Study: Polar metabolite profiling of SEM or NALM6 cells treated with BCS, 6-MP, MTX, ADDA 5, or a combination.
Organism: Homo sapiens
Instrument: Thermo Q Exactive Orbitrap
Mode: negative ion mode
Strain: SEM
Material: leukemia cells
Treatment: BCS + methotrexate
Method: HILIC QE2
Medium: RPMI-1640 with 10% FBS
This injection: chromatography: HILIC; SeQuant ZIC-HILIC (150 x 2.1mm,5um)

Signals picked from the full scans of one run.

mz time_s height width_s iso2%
173.010 814 4.1e5 18 -
245.031 814 1.8e5 14 -
169.015 815 2.0e5 107 -
187.967 817 2.2e5 12 -
229.959 817 1.9e5 21 -
205.000 818 2.1e5 14 -
259.010 818 2.0e5 14 -
337.042 820 1.3e6 26 3
199.009 820 4.7e5 49 -
215.998 821 1.5e5 18 -
394.063 826 4.1e5 16 2
117.021 826 3.5e5 250 -
145.016 827 1.1e6 154 -
319.031 837 3.9e5 17 3
345.058 838 7.6e5 14 4
373.042 838 3.6e5 15 -
240.052 840 1.4e6 12 -
284.042 840 1.9e5 12 -
342.045 841 8.0e5 13 -
418.030 841 2.7e5 12 -
110.026 841 5.5e5 20 -
216.052 841 2.8e5 14 -
159.529 841 2.0e5 12 -
364.027 841 1.7e5 14 -
172.063 841 1.5e5 12 -
435.079 842 1.5e5 31 -
128.037 843 6.8e5 167 -
335.063 844 8.8e5 18 -
213.041 844 1.5e5 21 -
273.062 846 5.7e5 17 -
217.036 846 2.0e5 26 -
275.041 849 3.1e5 18 -
308.026 850 1.7e5 12 -
281.015 858 1.7e5 15 -
237.026 859 1.8e5 14 -
313.004 859 1.7e5 122 -
336.058 868 2.0e5 15 -
285.026 870 1.5e5 19 -
347.026 872 1.5e6 18 3
369.199 881 1.6e5 17 -
